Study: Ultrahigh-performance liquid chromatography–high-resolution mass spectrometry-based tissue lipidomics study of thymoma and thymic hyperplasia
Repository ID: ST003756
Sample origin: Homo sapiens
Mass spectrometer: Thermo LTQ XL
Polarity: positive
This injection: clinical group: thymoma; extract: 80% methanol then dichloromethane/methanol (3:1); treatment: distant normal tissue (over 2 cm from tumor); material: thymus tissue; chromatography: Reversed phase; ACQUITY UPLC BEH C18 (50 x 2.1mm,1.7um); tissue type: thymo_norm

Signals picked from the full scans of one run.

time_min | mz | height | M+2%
7.16 | 759.720 | 1.0e4 | -
7.16 | 758.859 | 9.6e3 | -
7.16 | 759.766 | 9.4e3 | -
7.16 | 1173.346 | 9.3e3 | -
7.16 | 757.572 | 8.1e3 | -
7.16 | 759.161 | 6.8e3 | -
7.16 | 757.971 | 6.6e3 | -
7.16 | 758.956 | 6.5e3 | -
7.16 | 759.916 | 6.2e3 | -
7.16 | 1148.838 | 5.2e3 | -
7.16 | 962.510 | 4.5e3 | -
7.16 | 837.605 | 4.4e3 | -
7.16 | 1185.334 | 4.3e3 | -
7.16 | 1142.264 | 4.0e3 | -
7.17 | 759.665 | 2.3e4 | 14
7.17 | 758.314 | 1.6e4 | -
7.17 | 1172.326 | 1.3e4 | -
7.17 | 769.556 | 1.3e4 | -
7.17 | 758.928 | 9.2e3 | -
7.17 | 759.822 | 8.4e3 | -
7.17 | 760.694 | 7.6e3 | -
7.17 | 758.061 | 7.2e3 | -
7.17 | 759.124 | 5.9e3 | -
7.17 | 760.425 | 5.5e3 | -
7.17 | 760.839 | 4.9e3 | -
7.17 | 761.450 | 4.4e3 | -
7.17 | 825.567 | 4.0e3 | -
7.19 | 758.635 | 8.2e4 | -
7.19 | 874.535 | 3.8e4 | -
7.19 | 189.645 | 3.2e4 | -
7.19 | 622.481 | 2.7e4 | -
7.19 | 758.440 | 2.5e4 | -
7.19 | 758.787 | 2.1e4 | 30
7.19 | 758.345 | 2.0e4 | -
7.19 | 758.416 | 1.9e4 | -
7.19 | 761.595 | 1.8e4 | -
7.19 | 758.264 | 1.5e4 | -
7.19 | 758.360 | 1.4e4 | -
7.19 | 758.880 | 1.3e4 | 31
7.19 | 758.330 | 1.2e4 | -
7.19 | 793.548 | 1.1e4 | -
7.19 | 758.188 | 1.1e4 | -
7.19 | 758.282 | 1.1e4 | 41
7.19 | 759.786 | 9.7e3 | -
7.19 | 758.989 | 9.2e3 | -
7.19 | 758.963 | 9.2e3 | -
7.19 | 758.898 | 9.0e3 | -
7.19 | 812.540 | 7.7e3 | -
7.19 | 758.173 | 7.6e3 | -
7.19 | 759.806 | 7.6e3 | -
7.19 | 777.538 | 5.8e3 | -
7.19 | 196.895 | 4.1e3 | -
7.19 | 196.735 | 4.0e3 | -
7.20 | 758.505 | 7.0e4 | 15
7.20 | 758.616 | 6.9e4 | 22
7.20 | 758.392 | 2.6e4 | -
7.20 | 759.517 | 2.5e4 | -
7.20 | 758.408 | 2.4e4 | -
7.20 | 198.691 | 1.7e4 | -
7.20 | 273.493 | 1.5e4 | -
7.20 | 189.895 | 1.4e4 | -
7.20 | 759.728 | 1.3e4 | -
7.20 | 758.870 | 1.2e4 | -
7.20 | 759.697 | 1.2e4 | -
7.20 | 758.253 | 1.0e4 | 63
7.20 | 794.759 | 9.6e3 | -
7.20 | 942.521 | 9.4e3 | -
7.20 | 758.222 | 9.4e3 | -
7.20 | 770.559 | 9.0e3 | -
7.20 | 758.158 | 8.8e3 | -
7.20 | 758.243 | 8.5e3 | -
7.20 | 758.195 | 8.3e3 | -
7.20 | 759.049 | 8.2e3 | -
7.20 | 888.590 | 6.2e3 | -
7.20 | 759.012 | 6.1e3 | -
7.20 | 759.241 | 5.0e3 | -
7.20 | 797.525 | 4.9e3 | -
7.20 | 167.154 | 3.9e3 | -
7.22 | 820.581 | 2.4e4 | -
7.22 | 196.814 | 2.3e4 | -
7.22 | 759.682 | 1.4e4 | -
7.22 | 758.273 | 1.1e4 | 40
7.22 | 564.533 | 1.1e4 | -
7.22 | 718.593 | 1.1e4 | -
7.22 | 759.415 | 9.9e3 | -
7.22 | 758.890 | 7.6e3 | -
7.22 | 759.838 | 7.3e3 | -
7.22 | 760.388 | 6.7e3 | -
7.22 | 758.181 | 6.6e3 | -
7.22 | 761.606 | 5.1e3 | -
7.22 | 842.519 | 3.9e3 | -
7.23 | 700.571 | 6.4e4 | 9
7.23 | 758.710 | 2.2e4 | 20
7.23 | 760.545 | 1.5e4 | -
7.23 | 759.440 | 1.3e4 | -
7.23 | 808.605 | 6.7e3 | -
7.23 | 784.468 | 5.6e3 | -
7.23 | 198.700 | 5.4e3 | -
7.25 | 759.641 | 2.4e4 | -
7.25 | 784.513 | 1.2e4 | -
7.25 | 761.162 | 4.8e3 | -
7.27 | 785.624 | 1.9e4 | -
7.27 | 785.542 | 1.5e4 | -
7.27 | 758.748 | 1.0e4 | -
7.27 | 537.164 | 6.8e3 | -
7.27 | 192.855 | 6.1e3 | -
7.27 | 196.399 | 4.4e3 | -
7.27 | 760.214 | 3.9e3 | -
7.28 | 806.564 | 1.6e4 | -
7.28 | 914.527 | 8.7e3 | -
7.28 | 429.139 | 6.7e3 | -
7.28 | 139.049 | 3.9e3 | -
7.30 | 758.634 | 3.0e4 | -
7.30 | 690.505 | 2.7e4 | -
7.30 | 196.148 | 9.2e3 | -
7.30 | 522.595 | 8.8e3 | -
7.30 | 900.550 | 8.6e3 | -
7.30 | 965.558 | 6.1e3 | -
7.30 | 943.528 | 4.2e3 | -
7.30 | 599.483 | 4.2e3 | -
7.30 | 746.632 | 3.9e3 | -
7.31 | 784.549 | 3.3e4 | -
7.31 | 784.623 | 2.2e4 | -
7.33 | 784.614 | 3.7e4 | 10
7.33 | 784.520 | 1.5e4 | -
7.33 | 784.642 | 1.3e4 | -
7.33 | 784.502 | 7.0e3 | -
7.33 | 740.548 | 6.5e3 | -
7.33 | 785.521 | 6.4e3 | -
7.33 | 785.641 | 5.9e3 | -
7.34 | 784.535 | 1.2e4 | -
7.34 | 705.611 | 9.6e3 | -
7.34 | 766.563 | 4.0e3 | -
7.36 | 745.629 | 7.6e3 | -
7.36 | 198.687 | 6.5e3 | -
7.36 | 429.150 | 4.6e3 | -
7.38 | 775.550 | 7.9e3 | -
7.38 | 137.045 | 5.5e3 | -
7.38 | 727.571 | 4.6e3 | -
7.39 | 758.669 | 7.5e3 | -
7.41 | 818.603 | 5.5e4 | 14
7.41 | 705.570 | 1.3e4 | -
7.41 | 196.809 | 8.6e3 | -
7.41 | 767.559 | 4.5e3 | -
7.43 | 854.572 | 2.5e4 | -
7.43 | 705.618 | 9.7e3 | -
7.43 | 706.535 | 6.0e3 | -
7.44 | 632.523 | 5.0e4 | -
7.44 | 793.554 | 6.7e3 | -
7.46 | 660.555 | 7.8e4 | 7
7.46 | 705.560 | 8.0e3 | -
7.46 | 705.628 | 6.1e3 | -
7.48 | 798.598 | 7.5e4 | 11
7.48 | 612.590 | 8.5e3 | -
7.48 | 627.532 | 8.4e3 | -
7.48 | 114.065 | 7.1e3 | -
7.48 | 758.631 | 6.1e3 | -
7.49 | 796.582 | 5.8e4 | -
7.49 | 932.619 | 5.2e4 | 15
7.49 | 196.814 | 8.8e3 | -
7.49 | 540.532 | 6.7e3 | -
7.49 | 888.565 | 5.7e3 | -
7.49 | 825.617 | 5.5e3 | -
7.49 | 1045.497 | 4.0e3 | -
7.51 | 100.623 | 4.5e4 | -
7.51 | 302.305 | 1.0e4 | -
7.51 | 572.486 | 9.9e3 | -
7.51 | 794.752 | 4.6e3 | -
7.53 | 957.524 | 1.2e4 | 21
7.53 | 909.542 | 9.1e3 | -
7.53 | 100.734 | 8.8e3 | -
7.54 | 524.502 | 4.7e4 | 4
7.54 | 887.561 | 1.2e4 | -
7.54 | 157.133 | 8.1e3 | -
7.54 | 904.635 | 7.7e3 | -
7.54 | 930.602 | 6.8e3 | -
7.56 | 569.559 | 1.6e4 | -
7.56 | 860.613 | 8.7e3 | 24
7.56 | 748.525 | 7.5e3 | -
7.56 | 906.619 | 5.9e3 | -
7.56 | 136.061 | 4.4e3 | -
7.56 | 628.536 | 4.3e3 | -
7.56 | 904.645 | 4.2e3 | -
7.56 | 904.503 | 4.1e3 | -
7.56 | 758.500 | 4.0e3 | -
7.56 | 904.689 | 3.8e3 | -
7.58 | 494.564 | 1.6e4 | -
7.58 | 824.612 | 1.1e4 | -
7.58 | 744.551 | 6.3e3 | -
7.58 | 125.070 | 4.8e3 | -
7.58 | 682.361 | 4.5e3 | -
7.58 | 810.574 | 4.3e3 | -
7.63 | 766.571 | 1.2e4 | -
7.63 | 784.704 | 4.0e3 | -
7.65 | 784.622 | 1.7e4 | -
7.65 | 792.550 | 1.4e4 | -
7.65 | 784.657 | 7.9e3 | -
7.65 | 784.692 | 4.8e3 | -
7.66 | 122.125 | 6.6e3 | -
7.66 | 738.502 | 5.5e3 | -
